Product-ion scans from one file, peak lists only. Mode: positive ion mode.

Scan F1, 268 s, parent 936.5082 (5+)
- +++ (>30%): 1396.7080 / 1304.7917 / 1269.6456 / 1240.6251 / 1091.5254 / 1090.5195 / 1035.5148 / 858.4536 / 843.4253 / 823.3848 / 796.3713 / 780.8949 / 756.6436 / 756.3979 / 748.8837 / 745.3762 / 646.3192 / 608.3067 / 543.2928 / 520.2493 / 501.2814 / 444.2285 / 426.2125 / 373.1898 / 372.1857 / 358.1725 / 342.1540 / 324.1452

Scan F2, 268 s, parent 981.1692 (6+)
- +++ (>30%): 1233.3395 / 1176.5594 / 1083.5941 / 1041.0818 / 1011.4740 / 979.4816 / 932.4750 / 904.4799 / 866.3925 / 707.3547 / 694.3098 / 688.3195 / 608.3229 / 588.6172 / 556.2722 / 552.2380 / 525.2402 / 463.2644 / 451.2267 / 450.2610

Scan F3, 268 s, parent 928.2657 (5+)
- +++ (>30%): 1606.7180 / 1554.6449 / 1262.8257 / 1107.0187 / 1077.2275 / 905.4443 / 869.8247 / 852.3838 / 797.4098 / 780.4033 / 471.2553

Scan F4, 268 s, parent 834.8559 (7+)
- +++ (>30%): 1286.6235 / 1220.5521 / 993.4785 / 924.4308 / 858.4614 / 813.4042 / 797.3813 / 796.3638 / 756.6423 / 756.3799 / 756.1320 / 755.8895 / 747.3613 / 745.3994 / 707.3579 / 700.3625 / 694.3281 / 646.2983 / 608.8198 / 608.3069 / 556.2853 / 543.2986 / 528.2784 / 520.2476 / 501.2869 / 471.2559 / 444.2278 / 426.2117

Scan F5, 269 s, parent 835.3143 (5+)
- +++ (>30%): 1286.6721 / 1220.5233 / 924.4229 / 858.4578 / 823.3760 / 813.4034 / 796.3698 / 756.3752 / 756.1337 / 755.8871 / 745.3741 / 700.3643 / 646.3154 / 608.8204 / 608.3240 / 543.2969 / 520.2485 / 501.3003 / 471.2574 / 444.2282 / 426.2121 / 373.1870 / 372.1835 / 358.1713 / 342.1504 / 324.1463 / 302.1553 / 301.1487

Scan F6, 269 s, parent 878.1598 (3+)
- +++ (>30%): 444.2299 / 373.1898 / 342.1540 / 324.1455 / 301.0554 / 301.0162 / 285.1345 / 274.1238 / 273.1181 / 249.0990 / 240.1350 / 237.1354 / 235.1217 / 231.1250 / 231.0986 / 228.1367 / 226.1193 / 225.1007 / 199.1072 / 199.0710 / 197.1273 / 186.1250 / 186.0869 / 185.1638 / 183.1491
- ++ (10-30%): 260.1438 / 187.0718 / 182.1290

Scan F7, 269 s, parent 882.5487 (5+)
- +++ (>30%): 858.4597 / 823.3766 / 813.4067 / 797.3763 / 796.3588 / 756.6415 / 756.3975 / 756.1315 / 755.8875 / 747.3732 / 745.3747 / 707.3529 / 646.3165 / 608.8204 / 608.3235 / 556.2709 / 543.2983 / 520.2590 / 471.2570 / 444.2263 / 426.2120 / 396.1710 / 373.1875 / 372.1833 / 358.1717 / 342.1491 / 324.1449 / 302.1570

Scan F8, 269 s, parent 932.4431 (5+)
- +++ (>30%): 1220.5867 / 858.4600 / 823.3719 / 813.4023 / 797.3906 / 796.3886 / 781.4113 / 781.1588 / 756.8894 / 756.6396 / 756.3780 / 756.1370 / 755.8945 / 745.3784 / 731.3752 / 646.3156 / 608.8221 / 608.3091 / 543.2997 / 501.2860 / 471.2576 / 444.2280 / 426.2140 / 396.1710 / 373.1878 / 358.1707 / 342.1519 / 324.1455

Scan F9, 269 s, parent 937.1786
- +++ (>30%): 935.4778 / 891.4240 / 858.4536 / 813.3822 / 807.3891 / 797.3856 / 781.4105 / 780.8949 / 763.3687 / 756.3755 / 756.1299 / 755.8845 / 751.3981 / 745.3762 / 731.8654 / 707.3547 / 703.3528 / 698.3337 / 673.3314 / 667.3137 / 646.3016 / 608.3067 / 548.2476 / 543.2928 / 533.2521 / 455.2248 / 444.2299 / 426.2125

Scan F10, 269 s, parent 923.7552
- +++ (>30%): 906.4396 / 904.9181 / 879.4601 / 869.4393 / 841.4042 / 823.3848 / 812.4119 / 792.3816 / 708.3454 / 632.5212 / 554.2636 / 553.2565 / 511.2595 / 484.2004

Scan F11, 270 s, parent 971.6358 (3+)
- +++ (>30%): 342.1540 / 324.1456 / 302.1575 / 301.0442 / 301.0106 / 297.1572 / 273.1181 / 272.1227 / 254.1505 / 249.0990 / 240.1351 / 237.1355 / 235.1178 / 231.1250 / 231.0986 / 227.1008 / 226.1188 / 225.0971 / 218.1111 / 201.1220
- ++ (10-30%): 796.3713 / 439.2269 / 283.1396 / 255.1057 / 244.1311 / 241.0806 / 226.1558 / 209.0887

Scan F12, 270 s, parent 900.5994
- +++ (>30%): 882.4636 / 858.4536 / 821.3848 / 815.4281 / 805.9135 / 797.3856 / 756.3756 / 745.3762 / 735.3636 / 699.3253 / 694.3295 / 472.2563 / 444.2299 / 426.2126

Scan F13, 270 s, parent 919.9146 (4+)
- +++ (>30%): 1531.7383 / 1326.1490 / 1307.8329 / 1238.1427 / 1187.5533 / 981.9874 / 977.4774 / 855.4374 / 824.3749 / 796.3955 / 588.6325 / 396.1713 / 382.2116 / 342.1540 / 324.1456 / 301.0442 / 285.1345 / 284.1241 / 273.1230 / 272.1227 / 269.1262 / 267.1091 / 266.1230 / 259.0930 / 257.1386 / 256.0928 / 255.1101 / 254.1505

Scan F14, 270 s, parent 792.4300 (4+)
- +++ (>30%): 858.4535 / 745.3761 / 543.2928 / 444.2285 / 426.2125 / 373.1898 / 358.1724 / 342.1540 / 337.1877 / 324.1460 / 301.0218 / 285.1345 / 274.1238 / 267.1090 / 260.1438 / 257.1386 / 255.1101 / 254.1505 / 249.0990 / 240.1346 / 237.1355 / 235.1176 / 231.1250 / 227.1025 / 226.1558 / 226.1180 / 225.0971 / 221.1050

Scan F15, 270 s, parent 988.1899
- +++ (>30%): 958.9468 / 931.4671 / 756.3979 / 749.1259 / 603.2968 / 573.3011 / 571.3316

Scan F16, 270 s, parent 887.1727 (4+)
- +++ (>30%): 1385.1805 / 1333.6460 / 1083.5175 / 924.4573 / 543.2928 / 444.2299 / 426.2126 / 373.1898 / 358.1725 / 355.1572 / 342.1540 / 337.1479 / 324.1456 / 323.1705 / 311.1728 / 301.0330 / 297.1572 / 285.1293 / 284.1241 / 274.1288 / 273.1181 / 272.1227 / 258.1064 / 257.1962 / 255.1101 / 254.1505 / 254.1157 / 249.0990

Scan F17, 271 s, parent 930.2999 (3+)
- +++ (>30%): 1007.4799 / 342.1540 / 324.1456 / 301.0330 / 285.1345 / 267.1090 / 255.1057 / 254.1505 / 249.0990 / 240.1351 / 237.1355 / 235.1178 / 231.1250 / 228.1367 / 227.1007 / 226.1558 / 226.1193 / 221.1015 / 212.1036 / 210.1246 / 209.0919 / 207.1228 / 201.1220 / 197.1285 / 195.1148 / 195.0884
- ++ (10-30%): 297.1572 / 209.1406

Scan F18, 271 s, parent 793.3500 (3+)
- +++ (>30%): 444.2285 / 342.1523 / 324.1464 / 285.1316 / 274.1253 / 267.1077 / 254.1504 / 249.0998 / 240.1346 / 237.1357 / 235.1180 / 231.1249 / 226.1199 / 225.0972 / 209.1423 / 207.1238 / 201.1217 / 197.1280 / 195.1117 / 195.0883 / 186.1245 / 186.0867 / 173.1281 / 171.1136 / 169.1341 / 169.0964 / 169.0610 / 166.0622

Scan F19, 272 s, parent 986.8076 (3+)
- +++ (>30%): 1451.7992 / 829.5828 / 448.2574 / 360.9979 / 342.1540 / 324.1456 / 301.0218 / 285.1345 / 273.1181 / 269.1262 / 266.1230 / 255.1101 / 254.1505 / 248.1185 / 240.1351 / 237.1315 / 235.1178 / 227.0677 / 226.1193 / 218.1145 / 215.1403 / 213.0853 / 212.0672 / 207.1260 / 205.0994

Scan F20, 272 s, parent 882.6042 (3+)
- +++ (>30%): 444.2288 / 426.2133 / 373.1891 / 358.1722 / 342.1523 / 324.1463 / 285.1309 / 274.1253 / 273.1176 / 260.1429 / 257.1357 / 254.1501 / 249.0990 / 240.1350 / 237.1374 / 235.1180 / 231.1247 / 226.1196 / 225.0981 / 221.1058 / 209.1425 / 207.1240 / 201.1249 / 197.1282 / 195.1115 / 195.0881 / 186.1248 / 186.0869

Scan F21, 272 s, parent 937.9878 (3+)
- +++ (>30%): 444.2299 / 373.1898 / 342.1540 / 324.1487 / 285.1345 / 274.1238 / 273.1181 / 272.1275 / 255.1101 / 254.1505 / 249.0990 / 240.1346 / 237.1315 / 235.1179 / 231.1250 / 227.1044 / 226.1193 / 225.1007 / 221.1050 / 218.1145 / 201.1251 / 197.1280 / 195.1147 / 195.0884
- ++ (10-30%): 301.1508 / 260.1437 / 227.0677 / 207.1260

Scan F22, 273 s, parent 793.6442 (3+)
- +++ (>30%): 444.2274 / 342.1525 / 324.1460 / 285.1324 / 284.1213 / 274.1263 / 267.1081 / 254.1502 / 249.1000 / 240.1349 / 237.1353 / 235.1180 / 231.1249 / 226.1194 / 225.0992 / 209.1405 / 207.1229 / 201.1214 / 197.1279 / 195.0883 / 186.1247 / 186.0869 / 173.1281 / 171.1137 / 169.1344 / 169.0963 / 169.0612 / 166.0624

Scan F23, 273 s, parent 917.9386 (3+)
- +++ (>30%): 797.3613 / 556.2863 / 342.1540 / 324.1455 / 301.0442 / 285.1345 / 267.1090 / 266.1230 / 259.0930 / 254.1505 / 249.0990 / 241.0806 / 240.1351 / 237.1354 / 235.1180 / 231.1250 / 231.0986 / 226.1558 / 226.1193 / 225.0971 / 221.1050 / 217.1083 / 214.1174 / 209.1406 / 201.1251 / 197.1288 / 195.1118 / 195.0884

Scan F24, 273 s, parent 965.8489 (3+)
- +++ (>30%): 301.0498 / 258.1108 / 240.1351 / 237.1315 / 235.1178 / 227.1008 / 226.1558 / 226.1193 / 201.0883 / 199.1072 / 199.0710
- ++ (10-30%): 983.8067 / 683.3258 / 311.1728 / 297.1572 / 284.1241 / 283.1396 / 254.1505 / 252.1357 / 241.1369 / 241.0806 / 240.0991 / 231.1250 / 216.1363 / 213.0853 / 212.1003 / 209.0919 / 201.1220

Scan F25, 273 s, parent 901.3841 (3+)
- +++ (>30%): 593.2744 / 444.2198 / 355.0638 / 342.1540 / 324.1455 / 301.0218 / 281.1149 / 273.1229 / 267.1090 / 262.1188 / 261.0243 / 254.1505 / 240.1350 / 237.1354 / 235.1209 / 231.1250 / 226.1193 / 221.1050 / 219.0791 / 215.1403 / 209.1406 / 205.0962 / 201.1251 / 197.1282 / 195.1118 / 195.0884 / 186.1250 / 186.0869

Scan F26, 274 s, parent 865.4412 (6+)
- +++ (>30%): 1333.6461 / 1332.6532 / 1304.6401 / 1275.5916 / 1244.5750 / 1205.5928 / 1186.5875 / 1185.5789 / 1176.6028 / 1157.5571 / 1150.6544 / 1128.5203 / 1057.5007 / 1018.4860 / 1001.4993 / 957.5139 / 933.4846 / 930.4608 / 865.4351 / 829.4034 / 791.9029 / 756.3755 / 747.3462 / 741.8714 / 614.3754 / 588.6325 / 556.2722 / 372.1857

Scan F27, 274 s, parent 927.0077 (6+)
- +++ (>30%): 3395.5757 / 1313.7426 / 1268.6266 / 1258.5969 / 1006.4853 / 948.4502 / 928.5139 / 823.0806 / 749.4121 / 745.4199 / 554.2776

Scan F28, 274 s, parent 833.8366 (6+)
- +++ (>30%): 1390.6201 / 1325.2681 / 1286.6177 / 1275.5916 / 1220.5142 / 1109.5138 / 948.4814 / 924.4271 / 858.4536 / 796.3713 / 773.8912 / 756.3755 / 755.8845 / 745.3762 / 741.3727 / 667.3137 / 646.3016 / 608.8224 / 608.3067 / 543.2928 / 520.2493 / 444.2299 / 426.2126 / 373.1898 / 372.1857 / 358.1725 / 355.2003 / 342.1540

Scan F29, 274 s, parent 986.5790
- +++ (>30%): 976.8215 / 772.3912 / 702.3527 / 659.3180 / 578.2846 / 527.9254 / 512.7519 / 472.2563

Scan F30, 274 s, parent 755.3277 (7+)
- +++ (>30%): 1401.6522 / 1260.5645 / 1142.5271 / 1006.4852 / 968.9707 / 967.9677 / 941.4962 / 940.4736 / 924.4271 / 910.4370 / 859.4535 / 858.4536 / 840.4357 / 813.4071 / 745.3762 / 741.3727 / 707.3547 / 706.8703 / 700.3588 / 689.8341 / 646.3016 / 635.3312 / 579.2861 / 543.2928 / 521.2699 / 444.2299 / 426.2126 / 373.1898

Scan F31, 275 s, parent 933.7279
- +++ (>30%): 882.4470 / 858.4603 / 813.4107 / 797.3864 / 796.3983 / 781.4145 / 781.1570 / 756.6432 / 756.3796 / 756.1360 / 755.8942 / 749.4000 / 747.3755 / 746.3843 / 745.3793 / 731.3790 / 707.3578 / 694.3259 / 646.3016 / 608.3127 / 556.2751 / 543.3019 / 528.2822 / 520.2478 / 501.2989 / 471.2584 / 444.2276 / 426.2140

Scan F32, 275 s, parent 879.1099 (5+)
- +++ (>30%): 1577.7328 / 1309.6627 / 1092.8816 / 354.1749 / 342.1540 / 301.0330
- ++ (10-30%): 1040.8655 / 850.4370 / 692.3696 / 648.3525 / 631.8727 / 605.5140 / 520.2493 / 426.2126 / 374.1902 / 370.1744

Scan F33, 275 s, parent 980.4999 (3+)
- +++ (>30%): 342.1540 / 324.1456 / 301.0442 / 285.1345 / 284.1241 / 283.1396 / 255.1101 / 254.1505 / 249.0990 / 240.1351 / 237.1355 / 235.1183 / 231.1250 / 231.0986 / 227.0677 / 226.1558 / 226.1193 / 225.0971 / 222.1250 / 221.1050 / 218.1145 / 215.1369 / 209.1406
- ++ (10-30%): 396.1713 / 267.1090 / 239.1157 / 238.0830 / 228.1367

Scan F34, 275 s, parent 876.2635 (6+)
- +++ (>30%): 2132.9534 / 1167.5568 / 1166.0593 / 1082.5609 / 840.4357 / 758.3445 / 473.2273 / 472.8738 / 444.2199 / 394.6520 / 373.1898

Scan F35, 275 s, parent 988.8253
- +++ (>30%): 940.4736 / 756.1523 / 755.8845 / 733.3768 / 652.3228 / 553.2565 / 444.2400

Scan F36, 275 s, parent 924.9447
- +++ (>30%): 696.3372 / 599.4498

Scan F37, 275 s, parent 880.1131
- +++ (>30%): 858.4603 / 823.3743 / 813.4020 / 797.3850 / 796.3958 / 781.4151 / 756.3799 / 756.1370 / 755.8945 / 745.3763 / 731.3788 / 646.3183 / 608.8232 / 608.3099 / 543.2988 / 520.2461 / 501.2977 / 471.2573 / 444.2292 / 426.2127
- ++ (10-30%): 824.3940 / 805.4018 / 731.6054 / 700.3611 / 694.3283 / 673.3346 / 632.3173 / 528.2833

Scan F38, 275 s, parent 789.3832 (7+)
- +++ (>30%): 4196.0918 / 2726.6396 / 2265.8633 / 1080.5372 / 814.6788

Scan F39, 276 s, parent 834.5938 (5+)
- +++ (>30%): 1286.6210 / 1220.5630 / 1163.5547 / 924.4233 / 858.4600 / 823.3835 / 813.4131 / 797.3860 / 796.3639 / 756.3789 / 756.1343 / 755.8900 / 745.3768 / 731.3759 / 707.3519 / 646.3156 / 608.8226 / 608.3228 / 543.2977 / 520.2464 / 471.2575 / 444.2285 / 426.2118 / 373.1879 / 358.1692 / 342.1517 / 324.1464 / 295.1382

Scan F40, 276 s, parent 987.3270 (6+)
- +++ (>30%): 1479.0173 / 1460.3285 / 1139.5068 / 789.4208 / 679.2977 / 634.3353

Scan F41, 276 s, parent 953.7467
- +++ (>30%): 825.1631 / 756.3979 / 756.1523 / 755.8845 / 753.3699 / 745.6384 / 745.3980 / 731.3768 / 643.2435 / 444.2299

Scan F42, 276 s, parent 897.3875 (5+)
- +++ (>30%): 1492.7285 / 1100.5625 / 1019.6733 / 795.4313 / 756.1300 / 751.8627 / 703.5933 / 660.3552 / 529.0471 / 472.2563 / 327.1674

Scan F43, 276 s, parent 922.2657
- +++ (>30%): 745.3981 / 551.1113 / 454.9955 / 424.2546

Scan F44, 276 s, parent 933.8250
- +++ (>30%): 859.4685 / 858.4592 / 823.3819 / 813.4053 / 797.3801 / 785.4111 / 781.1602 / 780.9089 / 756.6436 / 756.4008 / 756.1350 / 755.8906 / 746.3931 / 745.3802 / 741.3735 / 731.8603 / 731.3819 / 727.3869 / 724.3607 / 694.3281 / 646.3007 / 608.8226 / 608.3097 / 543.3007 / 520.2583 / 501.2911 / 444.2279 / 426.2130

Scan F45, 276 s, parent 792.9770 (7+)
- +++ (>30%): 1220.5139 / 1110.5459 / 1106.5046 / 1091.5251 / 1090.5194 / 993.4503 / 882.4634 / 858.4534 / 823.3846 / 796.3712 / 756.3754 / 756.1298 / 745.3760 / 673.3312 / 634.3008 / 608.8062 / 608.3087 / 601.2972 / 554.2916 / 550.2789 / 543.3012 / 528.2771 / 520.2492 / 501.2813 / 492.2603 / 471.2549 / 444.2280 / 426.2116

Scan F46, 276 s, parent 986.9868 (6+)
- +++ (>30%): 5805.2905 / 1414.6989 / 1362.3339 / 1345.1173 / 1343.1600 / 1286.6177 / 1269.4515 / 1261.5741 / 1225.4728 / 1197.1888 / 1122.5211 / 1000.4454 / 716.2224 / 537.2535

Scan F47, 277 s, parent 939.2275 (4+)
- +++ (>30%): 1233.6185 / 1109.5536 / 998.5119 / 961.5021 / 858.4536 / 823.3848 / 755.8845 / 745.3980 / 723.3536 / 656.3476 / 578.2846 / 444.2299 / 426.2126 / 373.1975 / 358.1725 / 342.1608 / 337.1877 / 324.1456 / 301.1508 / 301.0442 / 285.1345 / 284.1241 / 283.1396 / 274.1239 / 273.1230 / 267.1091 / 260.1438 / 257.1386

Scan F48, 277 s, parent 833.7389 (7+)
- +++ (>30%): 5676.4229 / 1513.6871 / 1286.6177 / 1253.6743 / 1220.5599 / 1179.9025 / 1139.5481 / 1109.4742 / 941.4962 / 861.4315 / 858.4806 / 823.3848 / 756.3755 / 756.1300 / 755.8845 / 748.3781 / 745.3762 / 731.3556 / 707.3547 / 670.3591 / 608.3068 / 556.2722 / 550.2790 / 543.3065 / 533.2786 / 520.2493 / 444.2299 / 426.2126

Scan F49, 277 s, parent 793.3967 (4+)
- +++ (>30%): 1220.5596 / 745.3760 / 700.3604 / 608.3040 / 444.2284 / 426.2137 / 373.1871 / 358.1722 / 342.1535 / 324.1458 / 285.1310 / 284.1241 / 283.1395 / 274.1259 / 273.1220 / 267.1090 / 260.1437 / 254.1505 / 249.0993 / 240.1342 / 237.1372 / 235.1186 / 231.1250 / 227.1027 / 226.1195 / 225.0989 / 221.1044 / 218.1162

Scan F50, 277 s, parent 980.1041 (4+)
- +++ (>30%): 1276.6193 / 747.3681 / 724.3571 / 707.3547 / 588.6172 / 396.1629 / 386.2053 / 342.1540 / 324.1456 / 301.1508 / 301.0330 / 296.0878 / 285.1345 / 273.1181 / 272.1613 / 269.1262
- ++ (10-30%): 796.9266 / 428.0321 / 409.1807 / 354.1749 / 274.1288

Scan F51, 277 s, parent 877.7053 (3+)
- +++ (>30%): 2537.8870 / 1237.6282 / 444.2198 / 373.1898 / 337.1877 / 324.1518 / 301.1508 / 301.0554 / 301.0162 / 283.0526 / 260.1438 / 240.1351 / 235.1178 / 231.1213 / 226.1193 / 212.1401 / 201.1251 / 197.1285 / 195.1118 / 195.0884 / 187.0718 / 186.1250 / 186.0869 / 183.1491 / 181.0963
- ++ (10-30%): 1092.4938

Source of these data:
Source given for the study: Rattus norvegicus
Acquired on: Thermo Q Exactive HF-X Orbitrap
Sample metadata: method: positive ion mode, reversed phase HSS T3; material: Rat H9C2 cell line; chromatography: Reversed phase; ACQUITY UPLC HSS T3 (100 x 2.1mm,1.8um)
Title: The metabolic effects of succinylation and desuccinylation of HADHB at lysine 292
